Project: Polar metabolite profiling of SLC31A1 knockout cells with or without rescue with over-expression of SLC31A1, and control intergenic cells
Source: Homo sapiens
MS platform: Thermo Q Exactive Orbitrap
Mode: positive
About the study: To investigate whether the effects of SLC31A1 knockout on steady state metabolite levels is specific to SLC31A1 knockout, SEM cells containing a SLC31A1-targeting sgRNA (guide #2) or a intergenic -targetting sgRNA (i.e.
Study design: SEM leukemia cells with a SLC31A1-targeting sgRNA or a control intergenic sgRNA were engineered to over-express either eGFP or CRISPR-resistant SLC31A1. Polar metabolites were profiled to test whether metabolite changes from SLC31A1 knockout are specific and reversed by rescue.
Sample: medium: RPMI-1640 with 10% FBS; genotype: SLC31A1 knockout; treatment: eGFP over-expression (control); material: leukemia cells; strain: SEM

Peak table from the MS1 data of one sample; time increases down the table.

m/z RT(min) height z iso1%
665.820 17.91 7.1e5 - -
509.850 17.91 6.7e5 - -
700.768 17.91 6.6e5 - -
302.905 17.91 6.3e5 - -
677.814 17.91 5.9e5 - -
140.959 17.91 5.7e5 - -
795.739 17.91 5.6e5 - -
890.709 17.91 5.1e5 - -
859.712 17.91 5.0e5 - -
593.832 17.91 4.9e5 - -
357.908 17.91 4.8e5 - -
939.749 17.91 4.8e5 - -
73.197 17.91 4.7e5 - -
753.748 17.91 4.5e5 - -
887.268 17.91 4.4e5 - -
857.739 17.91 3.9e5 - -
73.195 17.91 3.4e5 - -
961.731 17.91 3.3e5 - -
970.750 17.91 3.1e5 - -
316.921 17.91 3.0e5 - -
930.729 17.91 3.0e5 - -
80.085 17.91 2.8e5 - -
803.286 17.91 2.7e5 - -
84.969 17.91 2.7e5 - -
514.833 17.91 2.7e5 - -
77.639 17.91 2.6e5 - -
519.823 17.91 2.6e5 - -
878.250 17.91 2.6e5 - -
86.974 17.91 2.5e5 - -
910.724 17.94 1.6e6 - -
464.858 17.94 1.4e6 - -
274.894 17.94 1.1e6 - -
711.757 17.94 1.1e6 - -
274.922 17.94 1.0e6 - -
234.927 17.94 9.0e5 - -
888.740 17.94 8.6e5 - -
583.811 17.94 7.3e5 - -
340.860 17.94 6.6e5 - -
727.821 17.94 6.0e5 - -
959.758 17.94 5.2e5 - -
504.849 17.94 5.1e5 - -
929.761 17.94 4.0e5 - -
408.870 17.94 3.6e5 - -
656.832 17.94 3.3e5 - -
594.832 17.94 3.2e5 - -
739.815 17.94 3.1e5 - -
794.268 17.94 2.8e5 - -
77.640 17.94 2.5e5 - -
75.200 17.94 2.5e5 - -
80.084 17.94 2.4e5 - -
75.200 17.94 2.3e5 - -
932.704 17.96 2.2e6 1 16
870.703 17.96 2.1e6 - -
342.886 17.96 1.8e6 - -
554.814 17.96 1.3e6 - -
833.785 17.96 1.2e6 - -
667.793 17.96 1.0e6 - -
729.794 17.96 9.4e5 - -
773.758 17.96 7.5e5 - -
908.748 17.96 7.2e5 - -
571.850 17.96 6.0e5 - -
128.970 17.96 5.3e5 - -
846.749 17.96 5.2e5 - -
128.937 17.96 5.0e5 - -
572.805 17.96 4.2e5 - -
943.691 17.96 3.6e5 - -
529.845 17.96 3.3e5 - -
252.025 17.96 3.3e5 - -
84.970 17.96 2.6e5 - -
584.312 17.96 2.5e5 - -
89.417 17.96 2.5e5 - -
356.899 17.96 2.5e5 - -
845.759 17.96 2.4e5 - -
128.961 17.99 8.6e5 - -
320.904 17.99 4.5e5 - -
168.954 17.99 3.7e5 - -
581.838 18.02 2.8e5 - -
130.958 18.04 2.9e6 - -
84.911 18.04 5.7e5 - -
106.989 18.04 3.8e5 - -
549.869 18.04 2.9e5 - -
286.928 18.04 2.9e5 - -
235.080 18.04 2.4e5 - -
86.909 18.04 2.2e5 - -
186.944 18.07 2.9e5 - -
226.936 18.07 2.5e5 - -
714.741 18.10 5.8e5 - -
758.731 18.10 3.6e5 - -
970.659 18.10 2.7e5 - -
664.792 18.10 2.4e5 - -
608.777 18.12 1.8e6 - -
674.749 18.12 1.4e6 - -
630.785 18.12 1.0e6 - -
652.767 18.12 9.9e5 - -
608.803 18.12 9.6e5 - -
714.767 18.12 7.6e5 - -
586.821 18.12 7.0e5 - -
692.786 18.12 6.8e5 - -
736.750 18.12 6.7e5 - -
780.713 18.12 6.0e5 - -
